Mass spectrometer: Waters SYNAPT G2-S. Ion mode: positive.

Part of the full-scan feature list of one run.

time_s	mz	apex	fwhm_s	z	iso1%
795	287.886	2.2e2	7	-	-
795	170.982	1.8e2	8	-	-
795	258.863	1.6e2	18	-	-
795	104.009	1.1e2	20	-	-
795	259.871	1.1e2	17	-	-
795	278.037	1.1e2	16	-	-
795	254.886	9.6e1	8	-	-
796	149.985	1.3e2	24	-	-
796	143.960	1.2e2	24	-	-
796	182.986	1.1e2	6	-	-
797	355.070	2.5e2	6	-	-
797	371.101	2.5e2	16	-	-
797	235.169	2.1e2	22	-	-
797	133.100	1.6e2	16	-	-
797	251.121	1.0e2	11	-	-
797	445.118	9.8e1	10	-	-
798	162.968	1.9e2	16	-	-
798	275.887	1.8e2	22	-	-
798	192.943	1.5e2	12	-	-
798	133.975	1.4e2	35	-	-
799	181.986	1.6e2	56	-	-
799	157.083	1.5e2	38	-	-
799	293.849	1.4e2	11	-	-
799	180.975	1.2e2	15	-	-
799	226.872	9.6e1	7	-	-
800	296.844	3.1e2	11	-	-
800	280.870	2.2e2	3	-	-
800	229.894	2.0e2	14	-	-
800	192.933	1.8e2	12	-	-
800	220.905	1.6e2	28	-	-
800	136.035	1.4e2	10	-	-
800	287.891	1.3e2	6	-	-
800	199.997	1.1e2	11	-	-
800	148.018	1.1e2	17	-	-
800	175.970	1.0e2	11	-	-
800	132.968	9.4e1	9	-	-
800	135.044	9.0e1	16	-	-
801	207.985	3.2e2	9	-	-
801	131.930	3.0e2	31	-	-
801	257.147	2.1e2	43	-	-
801	274.880	1.7e2	13	-	-
801	149.941	1.1e2	8	-	-
801	234.884	8.8e1	8	-	-
802	183.097	1.6e2	13	-	-
804	200.973	1.9e2	39	-	-
804	102.948	1.6e2	26	-	-
804	233.098	1.4e2	6	-	-
804	227.961	1.4e2	12	-	-
804	273.883	1.2e2	8	-	-
804	228.875	1.2e2	11	-	-
804	104.963	1.2e2	7	-	-
804	242.888	1.1e2	6	-	-
804	144.997	1.1e2	35	-	-
805	224.927	2.9e2	11	-	-
805	247.865	2.0e2	22	-	-
805	208.914	1.9e2	14	-	-
805	318.791	1.8e2	7	-	-
805	154.942	1.7e2	23	-	-
805	300.875	1.5e2	19	-	-
805	202.874	1.5e2	8	-	-
805	190.873	1.4e2	15	-	-
805	157.045	1.3e2	19	-	-
805	186.184	1.2e2	6	-	-
805	176.981	1.2e2	32	-	-
805	228.893	1.2e2	7	-	-
806	290.073	1.5e2	8	-	-
806	290.887	1.5e2	14	-	-
806	192.139	1.3e2	8	-	-
806	276.911	1.2e2	7	-	-
806	197.923	9.7e1	14	-	-
806	192.980	8.9e1	8	-	-
807	218.940	1.2e2	6	-	-
807	219.868	1.1e2	17	-	-
807	276.871	9.2e1	6	-	-
808	229.235	1.8e2	12	-	-
808	130.032	1.7e2	7	-	-
808	284.293	1.2e2	17	-	-
809	129.959	1.4e2	20	-	-
809	114.948	1.3e2	7	-	-
809	186.925	1.1e2	18	-	-
809	169.088	9.2e1	7	-	-
809	286.878	9.0e1	6	-	-
810	190.944	2.3e2	18	-	-
810	217.870	1.6e2	23	-	-
810	258.900	1.6e2	6	-	-
810	313.906	1.2e2	13	-	-
810	203.003	9.4e1	7	-	-
810	379.018	9.0e1	7	-	-
811	229.891	2.2e2	9	-	-
811	228.180	1.4e2	19	-	-
811	286.896	1.4e2	13	-	-
811	234.934	1.2e2	9	-	-
813	297.082	3.4e2	11	-	-
813	371.100	3.1e2	8	-	-
813	293.108	2.4e2	20	-	-
813	233.073	2.4e2	8	-	-
813	163.111	1.9e2	8	-	-
813	117.070	1.5e2	34	-	-
814	285.874	2.7e2	8	-	-
814	114.092	1.5e2	11	-	-
814	189.944	1.4e2	28	-	-
814	152.979	1.4e2	23	-	-
814	183.912	1.3e2	16	-	-
814	193.906	1.3e2	9	-	-
814	304.900	1.2e2	29	-	-
814	126.969	9.9e1	9	-	-
816	274.878	2.0e2	5	-	-
816	132.979	1.7e2	11	-	-
816	221.936	1.6e2	20	-	-
816	117.946	1.6e2	20	-	-
816	148.963	1.3e2	22	-	-
816	287.891	1.2e2	8	-	-
816	459.816	1.2e2	15	-	-
816	192.912	1.0e2	17	-	-
817	192.939	2.7e2	13	-	-
817	276.907	1.3e2	7	-	-
817	142.965	1.2e2	6	-	-
817	282.882	1.2e2	25	-	-
817	213.941	8.8e1	7	-	-
818	181.986	1.7e2	17	-	-
818	220.905	1.3e2	44	-	-
818	279.155	1.2e2	6	-	-
819	173.132	2.4e2	18	-	-
819	133.101	2.2e2	12	-	-
819	177.090	1.6e2	7	-	-
819	150.027	1.6e2	13	-	-
819	160.120	1.4e2	12	-	-
819	169.089	1.2e2	11	-	-
819	266.149	1.1e2	7	-	-
820	116.965	1.8e2	9	-	-
820	282.219	1.7e2	15	-	-
820	147.078	1.5e2	22	-	-
820	188.130	1.1e2	17	-	-
820	185.113	9.9e1	10	-	-
821	272.877	2.6e2	8	-	-
821	314.854	2.3e2	17	-	-
821	184.930	2.3e2	17	-	-
821	214.918	2.0e2	13	-	-
821	176.981	1.8e2	14	-	-
821	202.872	1.7e2	45	-	-
821	174.931	1.3e2	15	-	-
821	302.818	1.3e2	11	-	-
821	258.862	1.2e2	10	-	-
821	258.882	1.2e2	10	-	-
822	190.943	3.2e2	8	-	-
822	156.975	3.1e2	27	-	-
822	240.888	1.6e2	14	-	-
822	177.957	1.3e2	14	-	-
822	183.932	1.1e2	11	-	-
823	173.133	1.5e2	7	-	-
823	149.985	1.1e2	11	-	-
823	172.942	1.0e2	11	-	-
823	162.878	9.3e1	22	-	-
824	171.099	2.5e2	14	-	-
824	163.111	2.4e2	14	-	-
824	220.112	2.0e2	10	-	-
824	205.158	1.4e2	7	-	-
824	186.185	1.2e2	13	-	-
824	229.234	1.1e2	8	-	-
825	285.871	1.6e2	10	-	-
825	365.103	1.2e2	26	-	-
825	148.018	9.7e1	11	-	-
825	193.131	9.5e1	21	-	-
826	218.108	1.9e2	23	-	-
826	172.952	1.6e2	32	-	-
826	275.889	1.6e2	14	-	-
826	141.935	1.4e2	92	-	-
826	157.974	1.4e2	12	-	-
826	125.963	1.3e2	23	-	-
826	138.972	1.2e2	9	-	-
826	159.945	1.2e2	22	-	-
826	184.992	1.1e2	11	-	-
827	274.879	2.0e2	17	-	-
827	286.891	1.7e2	21	-	-
827	414.269	1.7e2	27	-	-
827	180.975	1.6e2	66	-	-
827	220.935	1.5e2	14	-	-
827	229.894	1.5e2	11	-	-
827	149.940	1.4e2	18	-	-
827	154.932	1.2e2	13	-	-
827	230.143	1.0e2	7	-	-
827	300.871	1.0e2	10	-	-
827	192.981	8.8e1	16	-	-
828	247.943	1.4e2	16	-	-
828	269.916	1.4e2	9	-	-
828	334.869	1.3e2	8	-	-
828	232.887	1.2e2	7	-	-
830	282.222	2.8e2	26	-	-
830	186.186	1.2e2	22	-	-
831	190.996	1.4e2	36	-	-
831	284.874	1.2e2	9	-	-
831	219.895	1.1e2	10	-	-
831	219.871	1.1e2	8	-	-
831	295.841	1.1e2	10	-	-
831	226.874	1.1e2	7	-	-
831	179.913	9.8e1	7	-	-
831	430.241	8.9e1	12	-	-
832	241.883	2.2e2	26	-	-
832	120.011	1.5e2	60	-	-
832	232.944	1.4e2	7	-	-
832	212.964	1.2e2	8	-	-
832	262.864	1.0e2	12	-	-
832	266.874	9.0e1	9	-	-
833	263.875	2.1e2	26	-	-
833	269.918	1.8e2	27	-	-
833	210.949	1.6e2	5	-	-
833	314.856	1.2e2	10	-	-
833	209.929	1.1e2	10	-	-
833	194.935	1.0e2	8	-	-
834	225.130	1.2e2	14	-	-
834	214.893	1.1e2	9	-	-
835	180.109	2.1e2	19	-	-
835	205.158	1.8e2	12	-	-
835	133.100	1.4e2	12	-	-
835	269.226	1.2e2	8	-	-
835	283.243	1.2e2	7	-	-
835	188.129	1.1e2	8	-	-
836	164.914	2.0e2	12	-	-
836	275.886	1.7e2	8	-	-
836	224.964	1.1e2	10	-	-
837	120.023	2.2e2	8	-	-
837	230.957	1.6e2	5	-	-
837	200.981	1.4e2	17	-	-
837	247.866	1.3e2	26	-	-
837	194.924	1.1e2	23	-	-
837	192.139	1.1e2	25	-	-
839	164.128	2.8e2	6	-	-
839	284.894	2.3e2	26	-	-
839	244.868	1.8e2	50	-	-
839	174.934	1.8e2	7	-	-
839	228.873	1.5e2	22	-	-
839	274.892	1.2e2	6	-	-
839	193.130	1.2e2	22	-	-
840	114.963	1.7e2	15	-	-
840	212.935	1.1e2	10	-	-
840	163.039	1.0e2	11	-	-
841	293.108	2.5e2	26	-	-
841	278.888	1.3e2	7	-	-
842	281.052	2.7e2	7	-	-
842	155.154	1.2e2	35	-	-
842	256.880	1.2e2	4	-	-
842	160.917	1.2e2	43	-	-
842	430.247	1.1e2	14	-	-
842	102.948	9.0e1	8	-	-
843	248.866	1.7e2	7	-	-
843	258.897	1.4e2	9	-	-
843	167.928	1.1e2	18	-	-
843	150.969	1.0e2	17	-	-
844	179.990	1.6e2	19	-	-
844	229.894	1.5e2	6	-	-
844	270.886	1.4e2	8	-	-
844	177.913	1.4e2	12	-	-
844	287.889	1.4e2	10	-	-
844	240.889	1.3e2	14	-	-
844	209.165	1.2e2	22	-	-
844	204.946	1.2e2	11	-	-
844	217.941	1.0e2	11	-	-
844	157.084	9.8e1	14	-	-
844	168.954	9.5e1	8	-	-
845	286.893	1.8e2	19	-	-
845	276.873	1.5e2	18	-	-
845	177.957	1.4e2	11	-	-
845	208.955	1.0e2	10	-	-
845	122.972	9.7e1	10	-	-
848	200.951	1.8e2	35	-	-
848	208.883	1.5e2	58	-	-
848	111.011	1.4e2	32	-	-
848	318.791	1.3e2	13	-	-
848	193.908	9.4e1	9	-	-
849	272.879	2.8e2	26	-	-
849	192.939	2.5e2	18	-	-
849	154.931	1.5e2	12	-	-
849	237.946	1.2e2	9	-	-
849	114.091	9.3e1	5	-	-
850	200.973	1.6e2	33	-	-
850	314.854	1.5e2	11	-	-
850	195.923	1.3e2	7	-	-
850	297.846	1.1e2	9	-	-
850	171.977	1.0e2	12	-	-
850	228.945	8.8e1	10	-	-
851	184.993	1.5e2	23	-	-
851	198.958	1.2e2	43	-	-
851	300.874	1.2e2	24	-	-
851	190.987	1.1e2	22	-	-
851	279.194	1.0e2	6	-	-
851	102.948	9.5e1	8	-	-
852	282.221	2.5e2	10	-	-
852	220.111	2.2e2	20	-	-
852	356.069	2.0e2	7	-	-
852	173.132	1.4e2	7	-	-
853	162.878	1.5e2	21	-	-
853	116.964	1.4e2	12	-	-
853	117.959	1.3e2	24	-	-
853	157.974	1.0e2	16	-	-
853	274.893	1.0e2	10	-	-
853	283.242	9.7e1	12	-	-
854	150.914	3.3e2	31	-	-
854	254.868	2.1e2	5	-	-
854	290.888	1.7e2	19	-	-
854	318.866	1.6e2	18	-	-
854	152.980	1.5e2	32	-	-
854	258.866	1.3e2	28	-	-
854	232.929	1.2e2	12	-	-
854	189.944	1.0e2	18	-	-
855	248.966	1.9e2	51	-	-
855	184.958	1.3e2	11	-	-
855	248.862	1.2e2	27	-	-
855	185.007	9.7e1	12	-	-
855	132.101	9.4e1	10	-	-
857	162.969	2.2e2	32	-	-
857	213.160	2.1e2	15	-	-
857	173.096	1.9e2	6	-	-
857	175.131	1.4e2	22	-	-
859	365.105	2.0e2	6	-	-
859	318.052	1.6e2	38	-	-
859	180.888	1.5e2	42	-	-
859	178.922	1.4e2	17	-	-
859	144.997	1.2e2	50	-	-
859	192.980	9.8e1	6	-	-
860	274.880	1.8e2	29	-	-
860	218.939	1.6e2	17	-	-
860	191.917	1.4e2	76	-	-
860	195.914	1.4e2	8	-	-
860	202.873	1.2e2	11	-	-
860	273.885	1.2e2	15	-	-
860	228.873	1.1e2	7	-	-
860	172.992	9.4e1	7	-	-
861	226.893	1.9e2	21	-	-
861	296.844	1.9e2	13	-	-
861	220.935	1.8e2	4	-	-
861	229.893	1.6e2	7	-	-
861	244.935	1.5e2	23	-	-
861	282.883	1.5e2	24	-	-
861	194.925	1.5e2	33	-	-
861	197.919	1.2e2	18	-	-
861	258.896	1.2e2	5	-	-
861	122.972	1.2e2	9	-	-
861	209.929	1.1e2	7	-	-
861	459.811	1.1e2	14	-	-
861	193.907	9.5e1	9	-	-
861	219.876	9.1e1	17	-	-
862	216.940	1.1e2	18	-	-
862	403.820	9.3e1	12	-	-
863	371.101	3.3e2	24	-	-
863	131.085	2.6e2	10	-	-
863	130.032	1.9e2	5	-	-
863	133.102	1.7e2	19	-	-
863	186.185	1.4e2	15	-	-
863	279.158	1.2e2	9	-	-
863	195.120	1.0e2	21	-	-
864	142.963	1.6e2	7	-	-
864	137.003	1.1e2	7	-	-
865	208.913	1.8e2	21	-	-
865	290.888	1.4e2	17	-	-
865	247.866	1.3e2	18	-	-
865	210.950	1.1e2	14	-	-
865	192.961	1.1e2	14	-	-
865	154.931	1.1e2	8	-	-
865	144.958	9.4e1	25	-	-
866	284.894	2.7e2	19	-	-
866	217.870	1.6e2	7	-	-
866	160.916	1.5e2	9	-	-
866	152.980	1.3e2	12	-	-
866	236.902	1.1e2	7	-	-
866	263.875	9.3e1	5	-	-
867	220.060	1.0e2	11	-	-
868	145.101	1.5e2	18	-	-
868	164.078	1.3e2	13	-	-
869	275.889	1.7e2	18	-	-
869	220.933	1.4e2	27	-	-
869	228.875	1.1e2	8	-	-
869	430.241	1.0e2	13	-	-
869	136.990	1.0e2	17	-	-
869	276.871	1.0e2	9	-	-
870	172.985	2.2e2	16	-	-
870	190.995	1.9e2	41	-	-
870	237.946	1.6e2	24	-	-
870	270.915	1.3e2	10	-	-
870	269.918	1.3e2	15	-	-
870	224.915	1.2e2	7	-	-
870	207.986	1.2e2	9	-	-
870	159.946	1.1e2	26	-	-
870	184.884	1.1e2	17	-	-
870	185.005	9.6e1	16	-	-
871	138.964	2.8e2	11	-	-
871	280.872	2.4e2	19	-	-
871	226.875	1.5e2	20	-	-
871	244.934	1.4e2	6	-	-
871	120.023	1.4e2	8	-	-
871	150.027	1.3e2	8	-	-
871	273.880	1.0e2	6	-	-
872	212.962	1.9e2	8	-	-
872	193.130	1.4e2	28	-	-
872	459.807	1.3e2	8	-	-
872	179.917	1.3e2	13	-	-
872	212.936	1.2e2	10	-	-
872	177.956	1.2e2	16	-	-
872	184.956	1.1e2	8	-	-
872	229.890	9.8e1	11	-	-
872	215.931	9.5e1	11	-	-
